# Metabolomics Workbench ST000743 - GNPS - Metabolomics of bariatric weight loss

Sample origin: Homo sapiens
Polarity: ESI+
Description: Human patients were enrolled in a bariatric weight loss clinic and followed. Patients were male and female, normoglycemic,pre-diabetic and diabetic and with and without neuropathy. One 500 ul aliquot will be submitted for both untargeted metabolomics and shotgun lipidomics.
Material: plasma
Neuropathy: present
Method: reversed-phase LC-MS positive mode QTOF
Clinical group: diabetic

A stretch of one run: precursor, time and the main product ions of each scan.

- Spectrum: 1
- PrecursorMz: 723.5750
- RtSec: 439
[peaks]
580.5347   260
581.5408   202
582.5440   999

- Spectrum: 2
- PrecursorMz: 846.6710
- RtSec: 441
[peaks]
184.0733   133
788.6155   999

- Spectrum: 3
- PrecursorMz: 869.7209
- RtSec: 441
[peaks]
184.0735   140
811.6693   999
869.7163   203

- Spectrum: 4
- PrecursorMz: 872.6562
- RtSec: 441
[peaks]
184.0727   117
814.6326   457
872.6537   999

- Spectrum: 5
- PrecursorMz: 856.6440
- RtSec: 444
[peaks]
184.0731   105
796.6342   7
797.6261   7
798.6317   203
856.6440   999

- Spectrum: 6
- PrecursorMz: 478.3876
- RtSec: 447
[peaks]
88.1131   999
478.3881   978

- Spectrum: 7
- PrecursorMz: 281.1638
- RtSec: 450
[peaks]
121.0266   38
122.0331   37
123.0342   32
149.0225   572
150.0258   794
151.0274   999
205.0839   35
206.0868   68
207.0925   211
281.1664   293

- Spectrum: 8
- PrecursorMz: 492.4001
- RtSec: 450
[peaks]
102.1275   999
363.1727   140
410.4391   111
411.0956   279
492.4022   738

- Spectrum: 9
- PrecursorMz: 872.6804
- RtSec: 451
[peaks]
184.0714   236
813.5630   38
814.6350   999

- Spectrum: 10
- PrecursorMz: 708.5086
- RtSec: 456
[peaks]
495.2657   96
551.3135   36
551.3365   73
607.3904   169
663.4496   446
708.5117   999

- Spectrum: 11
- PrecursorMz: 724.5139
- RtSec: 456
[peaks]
495.2641   31
496.2701   50
552.3315   78
607.3915   37
608.3927   175
663.4549   86
664.4583   999
724.5175   518

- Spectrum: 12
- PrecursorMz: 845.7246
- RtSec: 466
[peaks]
184.0726   165
787.6688   999
845.7188   238

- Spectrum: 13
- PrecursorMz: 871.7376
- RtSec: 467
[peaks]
184.0724   134
813.6844   999
871.7380   178

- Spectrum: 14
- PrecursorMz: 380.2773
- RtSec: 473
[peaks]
60.0827   64
102.1278   999
149.0215   61
251.0423   46
256.9620   33
380.2802   363

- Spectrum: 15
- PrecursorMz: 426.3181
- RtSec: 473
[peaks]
162.9430   72
262.2378   65
262.2558   75
286.7104   41
409.4104   16
417.3107   16
417.3212   106
426.3222   999

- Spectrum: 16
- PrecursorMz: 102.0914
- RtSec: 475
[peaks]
60.0474   999
60.0835   302
61.0683   31
84.0826   38
102.0928   676

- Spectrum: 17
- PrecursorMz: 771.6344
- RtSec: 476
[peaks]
184.0714   65
262.2573   13
612.6133   120
630.6200   421
710.5743   19
753.6243   63
771.6298   999

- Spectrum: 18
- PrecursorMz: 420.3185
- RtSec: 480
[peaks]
95.0878   78
149.0204   212
150.0295   33
162.9364   34
162.9475   102
222.0236   249
264.2674   130
312.9912   47
325.0267   72
325.0453   72
367.3365   77
385.3450   53
411.3165   217
411.3365   27
420.3142   999

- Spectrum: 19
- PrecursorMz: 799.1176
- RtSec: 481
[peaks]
149.0270   166
184.0746   999
278.2895   57
391.2914   162
392.2999   81
618.6332   51
619.6218   76
670.9775   106
780.6648   438
781.6678   143
799.1146   496

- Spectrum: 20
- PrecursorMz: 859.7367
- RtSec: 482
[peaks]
184.0726   145
801.6851   999
859.7350   274

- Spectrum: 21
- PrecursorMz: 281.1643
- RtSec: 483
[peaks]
121.0275   33
149.0231   562
150.0267   747
151.0277   999
205.0854   51
206.0872   78
207.0908   192
281.1643   250

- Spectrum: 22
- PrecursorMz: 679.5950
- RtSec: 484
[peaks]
59.0630   452
262.2619   40
263.2527   30
369.3450   46
581.5588   20
585.5770   15
602.5760   20
603.5873   85
619.1736   21
679.6017   999

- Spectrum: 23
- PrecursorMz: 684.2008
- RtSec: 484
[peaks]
207.0290   19
221.0869   44
266.9970   55
281.0495   42
295.1011   16
341.0151   121
355.0691   113
400.9839   26
401.0050   8
429.0894   264
667.1639   11
667.4487   14
667.4875   19
684.2064   999

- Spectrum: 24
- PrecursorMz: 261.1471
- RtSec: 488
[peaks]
98.9780   999
99.9781   860
140.0059   849
141.0029   170
158.9993   362
160.0010   363
160.0341   544
244.1608   672

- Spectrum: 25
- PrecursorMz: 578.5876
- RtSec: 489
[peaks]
59.0609   20
266.2814   128
301.1409   268
560.5676   268
560.5966   124
561.3404   62
561.5035   41
578.5916   999

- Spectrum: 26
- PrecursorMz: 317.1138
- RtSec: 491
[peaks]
55.0579   17
59.0609   20
88.1140   95
131.0791   9
196.9111   32
256.9613   199
299.1555   39
317.1140   999

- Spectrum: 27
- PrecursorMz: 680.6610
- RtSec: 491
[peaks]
439.2059   43
495.2633   208
551.3265   240
607.3906   321
663.4554   999

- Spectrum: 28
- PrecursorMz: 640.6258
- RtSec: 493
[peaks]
264.2614   39
282.2781   38
300.2883   64
318.3017   25
339.2811   16
340.2919   39
341.2937   16
341.3085   47
573.5432   27
604.5942   25
605.5229   42
605.5396   74
622.6072   479
622.6708   21
640.6183   999

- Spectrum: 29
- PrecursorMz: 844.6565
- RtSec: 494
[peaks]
184.0732   246
185.0751   30
785.5744   32
786.5966   999
837.7012   33
838.6833   56
839.6866   30

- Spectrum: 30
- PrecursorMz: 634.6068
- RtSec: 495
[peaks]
250.2526   215
262.2546   46
264.2668   52
598.5847   71
616.6030   999
617.4287   51
634.6109   380

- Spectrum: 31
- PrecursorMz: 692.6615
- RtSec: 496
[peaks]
59.0625   94
301.1411   227
301.1705   32
302.1432   197
413.2696   599
414.2710   907
636.4236   31
674.6580   64
692.6666   999

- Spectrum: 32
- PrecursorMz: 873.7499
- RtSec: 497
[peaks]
184.0730   116
815.7006   999
873.7496   222

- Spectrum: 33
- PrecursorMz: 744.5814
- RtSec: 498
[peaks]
184.0736   145
248.9885   10
281.0421   34
341.0234   9
375.2243   10
415.0366   21
429.0848   17
603.5323   31
603.5613   10
616.1494   12
685.4512   13
685.4992   7
701.4963   7
709.4945   10
709.5273   10
709.5641   7
709.6253   13
715.0714   7
726.5739   27
726.6785   7
727.5109   13
727.5604   13
744.5842   999

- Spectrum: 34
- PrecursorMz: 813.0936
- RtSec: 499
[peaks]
184.0726   52
264.2685   278
614.6215   119
632.6333   500
633.6380   30
650.6496   56
794.6858   999
795.6896   93

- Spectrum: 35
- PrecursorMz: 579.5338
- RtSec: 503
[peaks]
301.1408   999
579.5342   621

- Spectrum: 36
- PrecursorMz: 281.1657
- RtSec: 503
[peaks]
121.0295   41
122.0313   46
149.0226   630
150.0272   880
151.0279   999
205.0901   59
206.0897   99
207.0904   172
281.1673   291

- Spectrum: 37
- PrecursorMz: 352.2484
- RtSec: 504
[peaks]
74.0981   999
142.1268   32
269.1590   33
279.0984   66
352.2492   597

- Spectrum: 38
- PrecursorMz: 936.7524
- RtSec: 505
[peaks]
184.0728   56
851.6906   83
878.7007   999
936.7457   364

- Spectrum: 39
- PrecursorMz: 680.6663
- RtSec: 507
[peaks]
59.0630   106
439.2030   27
495.2658   164
551.3247   178
604.6019   41
607.3890   225
663.4540   824
680.6655   999

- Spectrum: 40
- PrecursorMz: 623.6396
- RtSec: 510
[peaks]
236.2381   136
237.2398   70
264.2695   61
265.2712   63
587.6010   62
605.6069   999
